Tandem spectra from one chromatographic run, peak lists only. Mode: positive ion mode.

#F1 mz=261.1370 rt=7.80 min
Mass       int
137.097    32
179.965    30
199.103    37
203.003    34
240.045    45
258.279    33
258.311    29
259.080    45
259.119    90
259.282    100

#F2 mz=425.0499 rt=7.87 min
Mass       int
288.920    24
387.063    47
387.121    14
388.061    10
389.063    30
389.121    26
390.055    13
391.064    16
423.041    100
423.234    14

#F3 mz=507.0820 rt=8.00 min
Mass       int
139.030    14
175.007    12
245.061    100
246.064    21
247.058    59
478.062    38
480.058    42
481.064    19
482.057    20
505.074    35

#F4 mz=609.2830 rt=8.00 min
Mass       int
421.244    97
485.227    99
494.263    100
503.237    82
506.251    74
531.240    91
541.222    73
550.257    87
560.238    87
561.230    77

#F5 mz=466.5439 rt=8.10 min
Mass       int
117.030    67
247.073    72
314.207    62
430.184    100
432.100    63
445.243    71
458.314    67
463.269    85
463.774    91
464.271    94

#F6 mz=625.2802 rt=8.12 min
Mass       int
113.871    62
278.225    91
293.139    61
424.889    100
451.202    65
521.243    68
537.253    65
538.257    99
591.093    61
623.386    74

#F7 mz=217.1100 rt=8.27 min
Mass       int
60.057     58
148.104    61
155.103    79
166.075    69
171.945    54
175.086    54
184.111    77
195.077    66
215.099    56
215.130    100

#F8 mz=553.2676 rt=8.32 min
Mass       int
171.067    26
199.095    28
220.936    26
257.124    26
264.134    29
333.121    30
508.381    28
534.259    26
550.623    35
551.359    100

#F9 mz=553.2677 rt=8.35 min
Mass       int
165.097    38
210.126    32
265.073    32
329.159    36
336.942    28
477.272    34
487.000    48
530.686    36
550.551    31
551.353    100

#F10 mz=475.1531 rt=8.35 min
Mass       int
194.075    13
213.117    29
215.114    14
249.094    100
251.091    26
448.134    27
449.139    14
450.132    29
473.331    16
475.149    57

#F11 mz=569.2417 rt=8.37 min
Mass       int
148.126    22
226.952    100
288.919    35
362.933    51
371.165    27
494.180    27
509.755    23
533.113    22
534.833    33
549.183    26

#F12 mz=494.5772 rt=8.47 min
Mass       int
132.037    23
185.130    23
226.952    33
288.921    100
291.126    25
299.736    22
382.888    25
402.387    27
424.890    30
492.307    34

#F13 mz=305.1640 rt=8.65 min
Mass       int
181.120    52
187.137    55
188.963    57
217.194    57
218.872    52
245.893    55
258.855    58
287.233    53
303.110    80
303.141    100

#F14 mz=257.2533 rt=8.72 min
Mass       int
95.087     44
103.074    79
107.086    46
112.124    44
117.091    100
133.059    45
136.123    44
163.157    50
171.137    46
185.158    55

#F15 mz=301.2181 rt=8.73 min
Mass       int
112.115    31
157.052    35
164.154    29
240.241    39
257.117    28
257.244    33
258.250    100
259.256    29
277.260    28
282.290    32

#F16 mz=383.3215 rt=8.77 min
Mass       int
122.926    21
150.976    22
154.085    21
283.277    21
295.195    100
296.198    28
301.207    26
313.203    59
314.207    31
342.234    42

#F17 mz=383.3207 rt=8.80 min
Mass       int
103.051    70
125.982    67
166.085    56
198.080    84
212.994    56
296.194    99
313.199    100
330.333    57
335.861    60
381.172    68

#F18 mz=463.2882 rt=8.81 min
Mass       int
242.284    24
365.198    23
374.218    20
393.965    22
424.940    21
430.084    24
444.127    30
460.285    23
460.362    29
463.283    100

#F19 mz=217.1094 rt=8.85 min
Mass       int
111.110    38
143.061    39
152.941    44
154.904    39
161.126    39
164.098    39
164.116    39
194.144    43
215.089    100
215.123    50

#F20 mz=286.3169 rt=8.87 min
Mass       int
220.935    3
268.300    4
284.295    100
284.330    4

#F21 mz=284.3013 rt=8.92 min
Mass       int
107.086    59
171.187    60
177.069    62
198.192    66
220.061    71
247.233    61
251.922    66
252.169    67
268.295    74
282.279    100

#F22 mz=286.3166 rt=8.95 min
Mass       int
106.069    4
107.088    4
185.890    4
211.131    4
220.937    6
230.766    4
247.864    4
268.248    4
269.299    6
284.296    100

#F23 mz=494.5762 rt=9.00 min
Mass       int
177.111    36
197.011    30
242.289    35
288.918    100
331.179    30
335.066    31
341.185    33
386.256    33
492.296    65
492.437    32

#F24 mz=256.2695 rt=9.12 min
Mass       int
129.914    75
131.140    100
139.986    66
158.930    62
206.066    75
212.138    69
216.166    66
238.261    100
240.261    75
241.160    82

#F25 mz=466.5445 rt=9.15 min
Mass       int
171.004    64
218.016    85
226.945    76
241.277    68
253.155    71
270.082    100
273.014    71
279.089    71
330.929    75
463.775    97

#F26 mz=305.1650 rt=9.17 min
Mass       int
90.975     42
107.084    46
113.059    39
171.171    49
190.034    67
238.909    39
240.187    64
260.157    46
303.113    100
303.150    82

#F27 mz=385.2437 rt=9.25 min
Mass       int
100.072    46
133.089    58
212.103    43
224.049    47
294.678    58
315.218    49
344.690    45
371.220    59
371.251    49
382.441    100

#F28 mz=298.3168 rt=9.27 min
Mass       int
91.006     7
98.105     5
140.922    6
220.161    5
238.250    7
256.264    100
257.266    27
258.271    10
260.899    5
280.307    5

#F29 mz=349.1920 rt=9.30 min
Mass       int
249.187    74
265.880    60
267.720    68
282.909    58
309.286    76
310.902    64
323.223    69
347.127    78
347.176    100
347.308    59

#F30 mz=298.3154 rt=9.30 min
Mass       int
111.117    7
158.971    9
171.108    6
181.069    7
195.180    6
255.908    9
256.204    8
256.263    100
257.265    25
258.275    7

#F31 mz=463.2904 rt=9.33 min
Mass       int
78.881     100
132.988    68
149.910    87
203.094    79
263.132    81
402.284    71
460.269    75
460.790    70
461.209    76
461.243    76

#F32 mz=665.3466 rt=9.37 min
Mass       int
158.963    30
226.950    30
362.928    40
561.290    40
563.289    40
589.278    100
590.288    47
591.293    46
592.300    60
663.451    40

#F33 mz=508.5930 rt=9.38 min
Mass       int
184.887    62
268.855    63
270.312    66
336.923    82
371.340    65
424.149    65
431.352    76
441.301    62
465.797    60
506.345    100

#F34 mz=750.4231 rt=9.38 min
Mass       int
200.956    10
273.091    9
385.236    10
709.382    100
710.378    60
711.384    59
711.494    10
712.384    29
713.385    19
748.661    10

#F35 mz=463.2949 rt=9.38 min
Mass       int
118.895    90
226.955    73
254.138    69
327.935    66
342.212    73
349.879    69
393.226    89
426.456    71
460.794    98
461.161    100

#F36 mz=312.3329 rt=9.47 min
Mass       int
143.030    58
171.028    54
213.989    52
251.143    53
261.771    56
266.185    53
267.154    58
269.903    53
272.969    56
310.312    100

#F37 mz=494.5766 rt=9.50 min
Mass       int
213.108    39
226.949    100
242.281    33
270.320    53
289.933    36
334.310    39
463.276    33
463.816    39
464.227    33
492.552    76

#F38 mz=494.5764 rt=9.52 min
Mass       int
111.119    40
158.965    37
196.942    49
226.953    100
290.927    38
356.911    53
377.144    56
443.450    37
469.061    39
492.556    95

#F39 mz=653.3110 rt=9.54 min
Mass       int
421.238    36
451.216    39
465.224    46
503.244    38
549.286    78
566.291    70
567.294    55
576.272    32
593.270    45
635.292    100

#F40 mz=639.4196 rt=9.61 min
Mass       int
242.033    12
423.262    12
476.223    14
504.245    17
559.269    39
560.280    26
587.266    33
605.261    14
619.289    23
637.303    100

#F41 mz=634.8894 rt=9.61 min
Mass       int
158.964    53
226.952    44
503.256    48
513.221    33
549.280    48
559.269    100
560.272    48
587.258    62
598.399    59
598.902    38

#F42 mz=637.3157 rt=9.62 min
Mass       int
362.928    20
430.916    18
485.230    18
503.241    23
517.219    17
549.285    21
559.270    100
560.275    37
619.292    34
620.295    23

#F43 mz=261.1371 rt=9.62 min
Mass       int
102.922    70
156.074    69
169.214    55
188.983    69
230.160    82
259.120    48
259.286    100

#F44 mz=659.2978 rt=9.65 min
Mass       int
456.838    41
457.851    33
583.269    41
599.267    100
602.267    37
610.265    35
627.257    56
629.265    38
641.268    49
657.365    66

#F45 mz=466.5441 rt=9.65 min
Mass       int
137.068    88
195.108    76
303.952    79
339.189    74
354.796    68
463.294    100
463.773    65
464.270    72
464.532    68
464.759    88

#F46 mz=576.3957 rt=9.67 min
Mass       int
238.907    66
308.248    41
439.255    41
442.864    40
482.787    44
488.401    43
504.386    45
573.391    59
573.837    45
574.401    100

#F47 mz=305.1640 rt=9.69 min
Mass       int
149.024    38
172.050    36
192.940    37
195.074    42
225.864    46
246.781    36
286.149    46
289.187    46
303.104    100
303.197    70

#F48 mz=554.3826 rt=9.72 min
Mass       int
451.253    29
543.381    49
543.888    36
551.355    100
551.583    33
551.635    30
551.885    41
552.359    75
552.392    36
552.629    30

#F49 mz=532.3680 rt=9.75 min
Mass       int
117.090    63
125.107    60
132.988    57
257.110    56
329.246    74
465.216    100
481.240    63
495.348    70
529.339    76
530.286    60

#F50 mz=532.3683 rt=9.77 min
Mass       int
226.955    59
465.217    90
493.508    41
521.355    50
521.867    44
529.375    57
529.819    52
529.876    100
530.335    41
530.529    46

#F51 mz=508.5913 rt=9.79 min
Mass       int
177.115    91
188.100    100
210.128    63
226.952    100
276.151    55
359.444    52
492.544    72
498.316    51
499.863    87
504.421    51

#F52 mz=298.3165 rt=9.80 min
Mass       int
181.053    88
231.096    72
232.982    74
233.927    70
238.928    88
257.235    100
273.163    86
280.204    74

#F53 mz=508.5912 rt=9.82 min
Mass       int
155.071    100
158.966    48
177.117    46
188.102    55
270.319    76
371.161    69
373.224    60
437.238    48
492.553    74
502.997    48

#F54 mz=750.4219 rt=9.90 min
Mass       int
158.967    10
431.774    11
439.154    12
521.214    11
626.342    13
696.327    11
709.378    100
710.385    29
711.378    70
712.373    20

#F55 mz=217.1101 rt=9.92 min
Mass       int
81.951     37
135.926    35
136.916    35
188.991    45
215.097    77
215.125    100

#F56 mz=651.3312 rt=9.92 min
Mass       int
226.953    19
460.223    29
488.243    19
559.273    100
560.273    51
579.291    18
587.262    34
605.273    20
633.306    20
649.442    25

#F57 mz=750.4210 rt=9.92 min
Mass       int
498.907    13
634.634    18
653.336    10
655.320    9
683.432    11
709.382    100
710.384    70
711.383    49
712.375    20
746.831    9

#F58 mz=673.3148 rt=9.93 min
Mass       int
226.951    48
235.133    64
583.266    49
599.265    45
600.268    67
601.277    100
628.255    35
670.447    43
671.369    39
671.408    40

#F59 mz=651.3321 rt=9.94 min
Mass       int
503.245    2
549.291    2
559.271    11
560.276    6
561.279    2
578.287    2
587.268    5
633.309    6
634.315    2
651.323    100

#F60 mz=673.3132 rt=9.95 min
Mass       int
537.217    33
539.224    33
554.232    29
555.237    33
599.268    100
600.259    76
601.277    29
610.256    29
627.268    42
655.288    72

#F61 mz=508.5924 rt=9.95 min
Mass       int
256.305    64
264.879    74
270.315    100
306.894    61
354.366    61
368.070    65
376.715    69
464.996    59
474.317    64
506.562    64

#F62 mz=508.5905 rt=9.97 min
Mass       int
226.950    5
256.301    3
327.209    2
371.160    4
421.225    3
468.349    2
476.295    3
506.326    3
506.564    3
508.583    100

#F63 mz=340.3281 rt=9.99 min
Mass       int
186.238    17
244.109    19
254.286    100
255.287    36
280.302    28
284.299    20
298.311    81
299.320    38
301.086    16
338.342    38

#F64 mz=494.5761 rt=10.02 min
Mass       int
226.953    100
288.925    24
290.937    23
330.091    23
362.931    58
412.104    24
453.772    31
463.267    34
472.276    23
492.549    54

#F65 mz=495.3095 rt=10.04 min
Mass       int
158.964    26
181.887    11
226.950    100
268.033    12
362.929    23
463.783    17
492.303    14
492.552    16
492.836    11
493.557    24

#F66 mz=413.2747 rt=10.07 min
Mass       int
109.098    63
195.086    19
249.088    20
270.309    20
299.943    20
301.139    27
349.180    19
371.170    74
410.471    100
411.476    72

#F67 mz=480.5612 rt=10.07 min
Mass       int
173.059    50
256.311    68
282.337    59
329.820    56
411.732    51
413.263    88
414.273    81
437.351    61
441.288    100
456.340    51

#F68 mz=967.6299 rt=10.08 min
Mass       int
226.952    18
493.570    5
494.565    23
495.301    100
495.567    10
496.303    36
496.571    4
497.304    9
498.303    4
536.328    5

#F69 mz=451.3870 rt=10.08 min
Mass       int
191.029    71
283.183    57
315.863    74
318.913    64
320.015    60
338.866    67
413.267    100
413.345    58
413.742    58
414.259    79

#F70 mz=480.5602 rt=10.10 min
Mass       int
184.893    100
217.119    68
228.273    70
242.287    83
351.239    81
376.393    76
440.377    89
441.293    95
477.225    68
479.056    92

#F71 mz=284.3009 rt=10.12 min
Mass       int
46.942     70
95.085     63
107.947    65
125.130    100
169.038    63
169.903    64
249.125    63
249.260    64
266.284    95
267.283    88

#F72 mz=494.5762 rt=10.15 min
Mass       int
185.884    44
220.936    50
226.954    100
264.176    42
311.931    52
362.914    71
430.916    43
461.259    63
492.345    44
492.473    55

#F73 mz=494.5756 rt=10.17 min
Mass       int
210.113    25
226.952    100
288.923    28
292.081    24
356.914    37
362.933    33
408.203    30
427.279    26
491.297    29
492.543    78

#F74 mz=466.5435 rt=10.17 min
Mass       int
172.164    76
226.953    97
242.293    56
276.836    59
397.222    67
431.294    64
463.305    99
463.754    54
464.299    100
464.336    71

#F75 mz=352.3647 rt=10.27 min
Mass       int
275.856    6
295.899    6
303.111    6
313.246    6
314.191    100
315.193    8
316.185    15
318.164    6
349.182    29
350.187    18

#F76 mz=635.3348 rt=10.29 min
Mass       int
158.964    22
226.949    68
362.926    82
430.915    100
461.231    26
498.823    21
498.900    52
534.274    20
561.292    54
562.291    23

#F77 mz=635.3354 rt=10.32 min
Mass       int
158.964    45
226.953    97
362.930    100
430.913    91
447.223    22
461.223    24
561.287    98
562.290    41
563.295    36
633.416    44

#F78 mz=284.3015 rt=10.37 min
Mass       int
98.131     66
111.123    100
136.911    65
170.188    87
247.168    66
261.894    88
266.284    68
268.293    94
282.173    75
282.268    66

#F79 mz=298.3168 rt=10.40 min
Mass       int
124.123    85
184.887    100
185.885    64
229.065    63
238.243    64
240.272    64
283.170    73
296.294    51

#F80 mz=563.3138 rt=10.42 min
Mass       int
226.951    86
294.938    52
430.910    83
435.251    74
447.221    53
461.234    61
534.263    52
535.267    100
535.301    86
536.302    49

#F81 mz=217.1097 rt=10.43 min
Mass       int
115.102    41
119.872    39
215.100    35
215.125    100

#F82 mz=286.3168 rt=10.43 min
Mass       int
130.003    24
131.088    26
243.880    23
245.267    23
267.193    25
283.017    19
284.299    100
284.330    17

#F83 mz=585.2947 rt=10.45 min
Mass       int
158.965    98
222.872    70
226.954    100
329.246    66
431.770    66
504.104    55
551.330    68
582.340    66
582.604    56
582.906    66

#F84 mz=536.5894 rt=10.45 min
Mass       int
107.080    65
280.941    67
365.104    57
398.271    72
402.947    100
404.999    57
412.904    64
471.800    79
533.398    69
534.333    83

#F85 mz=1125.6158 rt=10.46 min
Mass       int
188.072    3
226.949    5
430.923    4
524.842    3
562.306    4
563.302    100
564.302    37
565.309    12
566.319    4
955.672    3

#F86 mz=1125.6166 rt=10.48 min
Mass       int
215.226    5
226.945    21
375.202    6
430.914    9
563.303    100
564.306    26
565.320    11
636.351    6
684.356    6
1059.789   8

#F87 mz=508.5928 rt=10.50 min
Mass       int
228.286    43
256.302    74
270.314    61
280.199    44
372.172    43
388.863    43
438.235    76
441.277    47
441.303    100
453.786    50

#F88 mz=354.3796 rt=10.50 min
Mass       int
214.949    8
226.953    7
284.295    29
285.296    17
287.131    9
321.242    10
323.089    8
337.144    8
352.293    8
354.375    100

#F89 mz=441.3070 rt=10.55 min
Mass       int
184.893    36
221.146    39
235.126    38
263.055    37
313.121    44
342.102    38
421.347    37
438.248    64
438.508    80
439.509    100

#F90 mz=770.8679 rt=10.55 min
Mass       int
226.953    100
294.945    19
430.921    15
432.138    16
433.138    16
445.153    28
566.877    16
634.880    44
702.852    17
768.187    24

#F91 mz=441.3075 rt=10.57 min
Mass       int
158.960    33
170.965    25
175.041    23
238.912    29
243.285    22
389.721    23
406.209    23
438.506    91
439.395    24
439.506    100

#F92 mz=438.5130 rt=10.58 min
Mass       int
172.008    59
174.107    63
215.257    62
242.287    100
248.142    63
253.871    62
351.869    74
371.155    65
402.247    69
436.721    77

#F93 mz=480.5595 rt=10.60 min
Mass       int
133.088    8
243.939    9
256.299    11
346.805    8
371.020    9
400.723    8
439.119    8
441.295    100
442.296    13
443.304    11

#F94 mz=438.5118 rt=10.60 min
Mass       int
90.977     62
129.155    62
171.989    60
185.002    52
191.986    52
212.239    61
249.862    53
256.165    55
371.162    100
372.167    54

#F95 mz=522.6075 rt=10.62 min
Mass       int
184.890    100
185.136    34
226.957    39
284.300    31
298.170    32
388.841    42
450.220    32
465.521    30
487.771    32
520.577    66

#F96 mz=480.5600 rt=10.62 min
Mass       int
228.002    12
238.903    11
256.297    20
311.200    24
364.282    12
367.155    11
371.159    11
441.296    100
442.296    23
478.584    11

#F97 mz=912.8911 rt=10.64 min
Mass       int
226.949    11
441.292    4
443.309    4
480.528    4
494.565    100
495.568    28
565.229    4
633.153    4
872.338    4
909.634    4

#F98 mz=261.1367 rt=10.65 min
Mass       int
106.082    51
213.129    38
217.885    44
259.081    80
259.114    84
259.285    100

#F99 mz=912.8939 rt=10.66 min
Mass       int
219.035    5
224.187    4
226.955    13
257.098    4
362.924    7
441.299    6
494.569    100
495.572    36
497.568    6
897.456    5

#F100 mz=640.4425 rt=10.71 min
Mass       int
123.041    22
177.091    18
226.952    19
379.923    19
620.667    18
621.694    18
637.373    19
638.394    27
638.605    54
640.438    100

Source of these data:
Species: Cyanobacteria
Instrument: maXis
Preparation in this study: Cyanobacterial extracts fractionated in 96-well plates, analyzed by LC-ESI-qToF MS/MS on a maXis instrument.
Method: LC-ESI-qToF MS/MS, maXis
Study: Cyanobacteria
